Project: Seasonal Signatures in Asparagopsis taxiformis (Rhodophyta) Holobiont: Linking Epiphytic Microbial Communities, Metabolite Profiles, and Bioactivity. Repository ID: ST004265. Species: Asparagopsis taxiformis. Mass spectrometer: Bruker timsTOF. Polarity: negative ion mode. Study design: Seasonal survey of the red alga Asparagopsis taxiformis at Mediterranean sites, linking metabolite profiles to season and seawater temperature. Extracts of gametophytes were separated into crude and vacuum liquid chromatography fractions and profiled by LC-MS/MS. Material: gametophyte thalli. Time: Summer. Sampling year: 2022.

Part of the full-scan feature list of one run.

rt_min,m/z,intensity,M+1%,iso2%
11.61,411.2571,2.2e3,-,-
11.61,234.9205,1.8e3,-,-
11.63,176.9496,2.9e3,-,-
11.63,298.8789,2.2e3,-,-
11.63,417.8154,1.7e3,-,-
11.65,318.8849,4.8e3,-,-
11.65,202.8910,3.1e3,-,-
11.65,156.9432,1.5e3,-,-
11.68,119.9245,5.2e3,-,-
11.68,217.8542,3.9e3,-,-
11.68,360.8395,3.8e3,-,-
11.68,100.9679,3.4e3,-,-
11.68,280.8681,2.5e3,-,-
11.68,316.7799,2.2e3,-,-
11.68,214.8594,1.8e3,-,-
11.68,382.8420,1.6e3,-,-
11.68,500.7798,1.5e3,-,-
11.68,174.9538,1.4e3,-,-
11.68,437.8211,1.2e3,-,-
11.70,174.8873,4.5e3,-,-
11.70,420.9722,2.5e3,-,-
11.70,438.8176,2.3e3,-,-
11.70,338.7613,1.7e3,-,-
11.70,123.9694,1.4e3,-,-
11.70,322.8766,1.3e3,-,-
11.72,418.8110,5.2e3,33,38
11.72,416.8148,4.6e3,-,-
11.72,511.1824,4.5e3,41,-
11.72,320.8813,2.7e3,-,-
11.72,279.8711,2.6e3,-,-
11.72,300.8752,2.2e3,-,-
11.72,199.8512,2.1e3,-,-
11.72,358.8447,1.8e3,-,-
11.72,384.8378,1.8e3,-,-
11.72,218.8529,1.6e3,-,-
11.72,242.9040,1.3e3,-,-
11.74,436.8210,3.5e3,-,-
11.74,180.8424,3.1e3,-,-
11.74,160.9348,2.2e3,-,-
11.74,340.8326,1.3e3,-,-
11.76,178.8446,3.5e3,-,-
11.76,176.8848,2.0e3,-,-
11.78,137.8920,4.5e3,-,-
11.78,294.8315,1.8e3,-,-
11.78,100.9260,1.6e3,-,-
11.78,227.8307,1.4e3,-,-
11.82,354.8535,3.7e3,-,-
11.82,134.9733,2.2e3,-,-
11.85,196.8694,3.1e3,-,-
11.89,342.8268,1.9e3,-,-
11.89,302.8340,1.5e3,-,-
11.91,352.8613,4.8e3,-,-
11.91,300.8109,1.7e3,-,-
11.91,116.9726,1.7e3,-,-
11.91,248.8958,1.5e3,-,-
11.92,180.9266,2.1e3,-,-
11.94,246.8984,4.1e3,-,-
11.94,286.8911,3.5e3,-,-
11.94,118.9519,2.3e3,-,-
11.94,408.7992,1.4e3,-,-
11.96,392.8551,2.8e3,-,-
11.96,288.8885,1.3e3,-,-
11.96,236.8625,1.3e3,-,-
11.96,448.7912,1.3e3,-,-
11.98,429.2140,2.8e3,-,-
11.98,340.8000,1.6e3,-,-
12.02,237.8717,2.5e3,-,-
12.02,458.8273,2.0e3,-,-
12.02,239.8717,1.7e3,-,-
12.02,446.7676,1.1e3,-,-
12.04,240.8712,4.2e3,-,-
12.04,242.8736,1.7e3,-,-
12.04,156.8951,1.4e3,-,-
12.04,339.0043,1.2e3,-,-
12.05,234.8726,2.8e3,-,-
12.05,188.9055,1.3e3,-,-
12.07,156.9213,4.1e3,-,-
12.07,238.8707,3.1e3,-,-
12.07,162.8938,2.7e3,-,-
12.07,236.8707,2.0e3,-,-
12.09,159.8941,1.7e3,-,-
12.09,132.9234,1.4e3,-,-
12.09,238.8362,1.3e3,-,-
12.11,322.8986,1.4e3,-,-
12.11,100.9261,1.2e3,-,-
12.13,390.8324,4.2e3,-,-
12.14,192.9117,2.9e3,-,-
12.14,160.8929,2.0e3,-,-
12.16,628.7722,1.3e3,-,-
12.18,456.8349,2.6e3,-,-
12.18,428.8618,1.8e3,-,-
12.18,362.8907,1.7e3,-,-
12.18,652.7912,1.2e3,-,-
12.19,456.8044,5.3e3,-,-
12.19,416.9001,2.3e3,-,-
12.19,216.9349,1.6e3,-,-
12.19,668.7335,1.6e3,-,-
12.19,245.8757,1.5e3,-,-
12.19,640.7836,1.5e3,-,-
12.19,534.8247,1.2e3,-,-
12.21,350.8705,3.2e3,-,-
12.21,310.8783,2.7e3,-,-
12.21,376.9073,2.6e3,-,-
12.21,496.7967,2.6e3,-,-
12.21,824.7262,2.3e3,-,-
12.21,244.9064,2.1e3,-,-
12.21,718.7624,1.9e3,-,-
12.23,347.8873,4.1e3,-,-
12.23,384.8770,2.0e3,-,-
12.23,408.8564,1.5e3,-,-
12.25,546.8260,3.9e3,-,-
12.25,162.9603,3.4e3,-,-
12.25,375.8553,3.0e3,-,-
12.25,540.8206,1.7e3,-,-
12.26,612.7978,5.2e3,-,-
12.26,350.8398,5.0e3,-,-
12.26,367.8835,3.0e3,-,-
12.26,246.9432,1.9e3,-,-
12.26,395.8514,1.8e3,-,-
12.26,632.7949,1.3e3,-,-
12.26,579.8128,1.2e3,-,-
12.28,416.8422,3.3e3,-,-
12.28,423.8189,2.1e3,-,-
12.28,522.8074,1.8e3,-,-
12.28,403.8233,1.8e3,-,-
12.30,141.0171,4.5e3,-,-
12.30,562.7695,2.0e3,-,-
12.30,368.8496,1.9e3,-,-
12.30,166.9576,1.7e3,-,-
12.30,335.9006,1.2e3,-,-
12.31,144.9757,5.2e3,-,-
12.31,140.9784,4.0e3,-,-
12.31,562.8004,1.9e3,-,-
12.31,482.8722,1.5e3,-,-
12.33,220.9147,1.8e3,-,-
12.33,184.9683,1.4e3,-,-
12.33,172.8432,1.4e3,-,-
12.35,310.9355,2.3e3,-,-
12.35,428.8376,1.5e3,-,-
12.37,204.9710,2.0e3,-,-
12.40,270.9430,2.0e3,-,-
12.43,580.8136,1.5e3,-,-
12.45,476.8379,1.3e3,-,-
12.47,172.8434,1.4e3,-,-
12.49,370.8733,2.2e3,-,-
12.49,436.8440,1.9e3,-,-
12.52,273.8837,1.5e3,-,-
12.59,134.9732,1.6e3,-,-
12.59,330.8802,1.4e3,-,-
12.66,224.9163,2.1e3,-,-
12.73,264.9089,2.2e3,-,-
12.93,154.9476,1.2e3,-,-
13.04,718.3155,1.4e3,-,-
13.07,172.8431,1.1e3,-,-
13.28,217.0034,3.6e3,-,-
13.33,201.0258,1.3e3,-,-
13.41,306.8978,1.3e3,-,-
13.46,376.9075,1.7e3,-,-
13.46,310.9359,1.5e3,-,-
13.50,270.9430,1.7e3,-,-
13.52,394.8514,3.6e3,-,-
13.52,434.8461,2.4e3,-,-
13.55,370.8728,1.3e3,-,-
13.57,222.9153,4.1e3,-,-
13.57,328.8804,3.8e3,-,-
13.59,500.8155,1.7e3,-,-
13.60,350.8708,2.6e3,-,-
13.60,456.8344,1.6e3,-,-
13.62,440.8609,4.0e3,-,-
13.62,506.8329,2.3e3,-,-
13.64,434.8461,2.4e3,-,-
13.64,246.9424,1.5e3,-,-
13.64,546.8259,1.1e3,-,-
13.66,144.9650,4.1e3,-,-
13.66,416.8421,2.2e3,-,-
13.66,390.8322,2.2e3,-,-
13.68,306.8979,1.5e3,-,-
13.70,299.0452,3.4e3,-,-
13.70,407.0167,2.0e3,-,-
13.70,156.9434,1.7e3,-,-
13.72,301.0523,4.3e3,-,-
13.72,339.0033,3.7e3,-,-
13.72,512.9809,2.2e3,-,-
13.72,321.0821,1.7e3,-,-
13.72,341.0455,1.7e3,-,-
13.75,220.1470,4.8e3,-,-
13.75,315.1584,3.3e3,-,-
13.75,204.9709,1.6e3,-,-
13.79,140.9784,3.5e3,-,-
13.79,244.9063,2.3e3,-,-
13.79,166.9575,1.3e3,-,-
13.81,500.8158,1.5e3,-,-
13.83,456.8040,2.2e3,-,-
13.83,246.9428,1.4e3,-,-
13.84,284.8679,4.1e3,-,-
13.84,350.8397,2.9e3,-,-
13.84,161.1005,2.0e3,-,-
13.84,288.8878,1.8e3,-,-
13.84,261.0263,1.6e3,-,-
13.84,184.9683,1.4e3,-,-
